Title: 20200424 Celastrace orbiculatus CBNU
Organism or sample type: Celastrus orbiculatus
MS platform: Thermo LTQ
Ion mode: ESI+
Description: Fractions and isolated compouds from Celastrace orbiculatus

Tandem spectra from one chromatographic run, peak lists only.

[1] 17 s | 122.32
110.77 18
110.11 10
104.84 3
101.85 100
80.79 3
78.93 2

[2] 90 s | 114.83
103.32 10
102.46 8
96.85 100
95.94 8
94.38 10
93.57 18
86.92 7
82.80 14
72.73 11
68.79 14

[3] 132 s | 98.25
98.28 100
89.40 91
88.79 12

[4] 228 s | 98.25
98.28 99
89.41 100
88.80 22

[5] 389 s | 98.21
98.36 87
89.21 100

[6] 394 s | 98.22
98.20 100
89.39 76
88.77 18

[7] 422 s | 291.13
273.11 35
164.94 43
150.98 29
146.95 5
138.95 88
122.87 100

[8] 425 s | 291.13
273.09 26
169.00 2
164.95 45
150.86 28
146.91 5
138.88 85
122.93 100

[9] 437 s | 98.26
98.26 100
89.40 68
88.78 10

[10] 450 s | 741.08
595.26 13
579.22 23
433.14 100
415.20 3
397.23 3
329.17 3
287.15 63

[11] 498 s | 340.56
332.38 5
331.45 94
277.80 3
276.83 100
267.78 3
228.08 12
227.14 20
211.19 5
210.09 33
209.15 9

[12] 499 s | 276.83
268.77 2
267.96 16
235.71 2
227.75 26
227.11 100
211.14 8
210.13 77
192.17 2
127.88 2
100.06 4

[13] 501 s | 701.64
701.63 100
684.69 12
683.61 11
658.71 1
657.70 3
592.68 1
591.73 1
458.55 1
457.39 2

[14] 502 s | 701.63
701.67 100
684.67 6
683.65 12
658.71 1
657.69 2
591.64 2
573.75 1
493.48 1
457.47 2

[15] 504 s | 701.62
701.62 100
684.77 9
683.67 11
658.76 2
657.68 3
592.54 1
591.61 1
574.61 1
493.49 1
457.43 2

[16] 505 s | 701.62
701.64 100
684.76 6
683.60 11
658.79 1
657.66 2
591.63 2
493.59 1
457.45 1

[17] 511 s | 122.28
110.73 18
109.94 6
104.92 5
101.93 100
101.30 11
80.86 6
78.88 4

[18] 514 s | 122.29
110.80 14
110.15 11
104.89 4
101.86 100
80.83 5
78.92 3

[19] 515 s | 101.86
99.14 11
90.28 100
81.39 80

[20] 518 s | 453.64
445.50 9
444.61 100
435.47 5
390.08 23
381.11 3
340.38 13
337.29 7
227.18 3
210.19 6

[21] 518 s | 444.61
436.57 12
435.64 100
395.05 38
381.21 22
337.33 13
336.25 17
331.52 28
226.23 13
210.16 16
209.09 7

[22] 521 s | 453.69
445.53 7
444.64 100
435.46 4
390.08 22
381.02 4
340.23 7
337.24 6
276.90 4
227.12 3
210.11 6

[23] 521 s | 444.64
436.61 9
435.64 100
394.94 35
381.07 20
337.36 10
336.22 18
331.44 19
226.15 10
210.07 14
209.11 7

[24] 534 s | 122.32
110.81 12
110.17 10
104.83 18
101.89 100
80.75 5

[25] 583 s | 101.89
99.16 12
90.32 100
81.28 75

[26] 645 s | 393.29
376.28 4
375.17 42
271.17 7
253.06 14
242.08 7
241.07 100
229.04 9
225.14 9
165.00 19
146.89 10

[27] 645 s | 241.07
223.02 12
199.06 13
197.06 8
195.06 7
170.96 100
167.05 6
162.95 44
154.95 5
143.00 10
90.88 15

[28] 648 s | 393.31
376.25 5
375.21 46
271.18 5
253.06 14
242.09 9
241.03 100
229.07 10
225.10 11
164.99 21
146.93 9

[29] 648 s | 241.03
223.10 13
213.10 5
199.07 10
197.05 9
194.98 7
170.97 100
166.97 6
162.91 45
143.01 7
90.86 12

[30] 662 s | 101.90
101.94 3
99.14 11
90.30 100
81.35 86

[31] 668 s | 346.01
329.16 46
328.28 59
327.18 81
311.16 100
310.48 39
309.10 16
293.16 80
275.28 21
239.11 12
172.96 71

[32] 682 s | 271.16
253.26 100
235.18 40
217.24 11

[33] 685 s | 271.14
253.24 100
235.17 39
217.22 10

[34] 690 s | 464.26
446.54 4
429.26 7
411.30 70
405.36 4
393.32 16
349.21 7
329.14 2
311.21 100
289.07 13
271.19 56

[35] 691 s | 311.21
213.01 12
195.06 100
177.08 38
159.07 45
149.01 67
135.08 25
132.96 17
130.97 9
116.97 10
92.94 10

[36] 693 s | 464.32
447.20 3
429.27 8
411.29 52
405.20 7
393.39 15
349.28 7
311.21 100
289.04 17
271.18 55
229.18 3

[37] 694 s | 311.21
213.09 6
195.11 100
176.99 35
159.10 35
149.08 56
135.06 20
132.98 17
130.94 8
116.82 7
107.00 8

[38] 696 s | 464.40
447.32 2
429.21 4
411.30 26
405.30 5
393.36 6
349.34 6
311.23 10
288.94 23
271.16 100
229.16 2

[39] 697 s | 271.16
211.15 3
173.01 8
154.94 100
144.92 4
136.96 14
118.97 8
110.90 2
108.95 46
94.93 5
90.85 2

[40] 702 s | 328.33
311.15 32
310.12 22
293.10 46
292.37 13
291.40 2
275.19 68
223.17 84
184.99 100

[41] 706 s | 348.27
331.19 20
330.27 21
312.95 65
312.24 10
311.56 6
303.18 11
295.23 9
225.06 4
172.99 100
154.98 7

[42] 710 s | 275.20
257.20 100
247.15 13
239.16 48
229.20 18
173.02 22
161.10 14
159.06 33
147.05 17
144.93 15
132.92 13

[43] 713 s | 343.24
325.34 91
311.20 85
307.26 5
293.28 100
279.20 3
275.22 14
257.20 3
199.16 3

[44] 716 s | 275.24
257.17 100
239.23 81
229.26 14
219.14 17
183.08 10
171.01 16
159.04 35
146.99 20
145.02 51
132.93 13

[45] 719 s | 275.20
257.27 100
239.14 78
219.22 15
172.98 12
171.00 17
161.08 13
159.05 27
146.95 18
145.04 40
132.99 13

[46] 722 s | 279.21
261.22 100
243.18 38
223.14 9
209.05 8
183.09 10
179.02 15
165.00 15
161.02 8
150.99 9
136.95 10

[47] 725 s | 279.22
261.20 100
243.18 36
223.20 8
197.17 7
179.10 12
165.01 16
161.12 7
151.07 9
137.04 9
94.90 7

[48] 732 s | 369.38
351.28 100
333.34 5
277.21 38
261.39 4
259.18 15
241.23 9
185.02 3
173.09 3
160.99 4
159.07 3

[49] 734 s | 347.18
329.18 100
311.23 29
293.31 31
275.19 58
261.11 53
257.19 9
239.22 6
223.10 4
207.11 5

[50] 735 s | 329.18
311.15 34
293.29 38
275.28 100
261.09 37
257.22 16
239.13 11
223.25 6
207.11 12
163.03 4
149.04 5

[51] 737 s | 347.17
329.18 100
317.26 2
311.26 29
293.22 28
275.23 56
261.11 51
257.15 7
239.22 4
223.15 4
207.07 4

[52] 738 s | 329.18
311.26 36
293.32 35
275.19 100
261.04 44
257.25 14
239.22 10
223.17 9
207.15 9
173.14 4
149.05 6

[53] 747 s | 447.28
429.34 100
387.37 51
369.30 46
287.16 37
259.13 14

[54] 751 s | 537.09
519.29 12
415.19 100
397.20 74
355.24 22
293.16 8
251.28 2
233.15 11
215.06 4
205.12 3
175.08 7

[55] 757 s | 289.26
271.16 100
261.14 15
243.12 17
233.03 66
231.13 8
229.14 6
221.11 8
219.07 22
215.03 74
192.96 34

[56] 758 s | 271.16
253.13 71
243.13 100
235.19 13
229.13 68
228.19 7
225.17 9
215.04 57
211.15 13
201.06 11
187.01 16

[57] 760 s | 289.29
271.12 100
261.14 17
253.12 7
243.09 20
233.11 70
231.12 7
221.11 9
219.04 20
215.02 84
192.97 32

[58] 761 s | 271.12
253.20 62
243.18 100
235.19 8
229.16 64
225.11 9
215.00 52
213.13 7
211.13 13
201.12 10
187.02 10

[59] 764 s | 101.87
101.87 4
99.21 11
90.27 100
81.36 86

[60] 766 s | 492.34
475.18 100
457.32 32
415.35 9
397.27 13
287.14 9

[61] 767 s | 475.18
457.29 100
415.43 32
397.27 55
287.21 28
227.14 5

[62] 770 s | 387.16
369.27 35
281.15 100
265.13 26
263.06 51
245.13 12
233.13 23
144.95 12
136.94 5
126.99 33
118.97 23

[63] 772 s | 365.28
347.17 100
329.22 34
311.18 76
293.25 41
275.30 4

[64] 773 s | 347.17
329.14 76
311.18 100
293.26 86
291.24 6
275.30 9
273.20 32

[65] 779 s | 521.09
503.21 100
485.38 16
461.19 54
399.15 24
381.19 12
339.20 15
281.19 11
277.07 15
217.15 24
199.05 25

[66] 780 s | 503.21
485.46 18
471.41 21
459.32 18
339.20 29
321.12 35
259.27 10
217.21 93
199.11 100
175.09 12
157.02 30

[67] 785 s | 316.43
299.37 13
298.30 100
281.41 5
280.27 56
263.32 4
262.26 4
251.29 2
245.17 3

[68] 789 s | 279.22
261.24 100
243.19 56
223.19 14
195.09 11
182.99 13
179.11 22
165.04 28
150.99 11
147.09 11
136.98 11

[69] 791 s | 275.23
257.16 21
215.07 9
203.10 14
201.06 19
190.99 12
188.03 9
186.98 62
179.04 12
136.96 51
122.96 100

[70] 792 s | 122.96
94.83 25
80.82 100
66.88 11
56.89 15

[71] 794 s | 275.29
257.15 25
215.15 10
203.03 16
201.09 21
188.02 8
187.00 70
179.04 11
136.94 52
123.90 10
122.95 100

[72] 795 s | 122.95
94.95 30
80.91 100
66.83 11
56.87 16

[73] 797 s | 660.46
643.42 23
642.55 18
625.34 54
624.72 16
607.40 100
601.56 10
589.55 59
571.48 22
547.46 15
491.40 55

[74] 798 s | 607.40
589.46 100
571.53 24
547.52 82
529.53 30
511.45 7
493.41 11
409.46 9
407.43 12
291.22 13
281.23 10

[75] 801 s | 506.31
489.21 100
471.31 25
429.41 7
411.33 10
301.15 4
287.12 3

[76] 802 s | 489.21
471.34 100
429.40 28
411.34 64
301.19 17
287.26 13
241.22 3
227.08 2

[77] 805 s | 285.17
267.27 45
253.26 83
235.24 100
217.16 34
193.22 3
183.10 3
171.09 5
169.04 3
157.05 4
139.07 3

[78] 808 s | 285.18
267.27 49
253.24 79
235.17 100
217.16 38
197.08 3
183.10 3
171.09 6
169.08 3
157.08 3
151.05 2

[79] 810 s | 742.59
725.50 3
724.47 3
707.46 7
689.52 9
675.48 100
671.56 3
657.49 74
639.51 11
461.47 5
449.44 15

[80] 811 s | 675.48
657.60 100
639.59 30
621.59 13
603.59 5
515.45 10
513.48 3
461.43 9
449.37 12
405.36 4
265.30 4

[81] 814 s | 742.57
724.58 4
707.46 6
689.62 8
675.49 100
671.48 3
657.50 70
639.49 11
461.41 5
449.39 14

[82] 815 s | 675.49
657.52 100
639.53 27
621.62 12
603.53 3
515.57 6
461.46 8
449.44 10
405.39 5
331.36 3
265.19 3

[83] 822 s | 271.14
253.20 18
243.11 85
242.12 5
229.09 100
225.14 5
215.02 66
211.00 8
203.06 4
201.09 10
187.06 28

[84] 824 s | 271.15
253.19 21
243.12 100
242.16 6
229.06 97
225.15 6
214.99 76
211.09 9
203.08 6
200.99 9
186.98 32

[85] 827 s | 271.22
253.23 21
243.19 99
242.04 5
229.06 100
228.26 6
225.17 5
215.02 73
211.03 7
201.08 10
186.99 33

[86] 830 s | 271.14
253.20 23
243.11 100
242.18 7
229.07 98
225.18 7
214.98 78
211.10 8
203.10 6
201.12 10
186.97 35

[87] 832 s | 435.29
417.21 69
399.29 3
271.26 100
253.23 45
235.22 22
217.21 10
164.94 2
146.89 7

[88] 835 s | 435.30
417.27 68
399.21 5
271.21 100
253.16 48
235.27 20
217.18 10
164.96 5
146.98 7

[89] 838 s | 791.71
773.55 6
732.62 39
731.58 100
664.55 5
663.60 23
466.35 6
465.30 37
447.33 25
367.32 10
349.26 11

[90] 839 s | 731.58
687.69 22
647.65 19
645.59 37
617.59 54
606.48 18
605.46 70
604.56 28
603.52 100
367.28 28
349.30 23

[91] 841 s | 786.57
743.57 46
733.54 100
727.62 79
715.52 82
697.61 58
619.49 35
617.58 55
601.45 52
599.49 43
503.50 34

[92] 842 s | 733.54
715.57 100
697.63 36
679.65 28
655.50 15
637.61 12
619.71 24
617.63 10
601.50 10
389.33 10
291.25 11

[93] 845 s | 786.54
743.66 40
733.60 100
727.63 85
715.50 72
697.55 46
679.63 23
617.50 68
601.53 29
599.51 49
503.47 21

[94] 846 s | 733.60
715.65 100
697.63 54
679.61 30
673.59 28
655.64 33
637.68 14
619.34 14
601.40 20
599.55 15
557.59 22

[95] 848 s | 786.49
743.68 58
733.60 73
727.59 100
726.66 27
715.59 87
697.55 34
679.62 20
619.50 22
617.55 49
599.52 44

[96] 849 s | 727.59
709.61 32
699.51 13
697.61 10
683.58 100
671.51 14
669.72 10
639.62 19
559.54 11
363.28 18
347.25 8

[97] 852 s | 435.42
417.31 63
399.20 6
271.24 100
253.16 43
235.24 18
217.22 10
165.02 3
147.00 8

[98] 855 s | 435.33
417.24 76
399.30 7
381.46 2
271.14 100
253.26 42
235.13 22
217.10 10
164.94 3
146.94 8

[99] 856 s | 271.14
253.26 100
235.20 39
217.23 10
197.18 3
183.22 3

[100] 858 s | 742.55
724.47 3
707.55 4
689.50 6
675.55 100
657.51 75
639.60 11
621.64 2
461.37 5
449.39 13
349.30 2
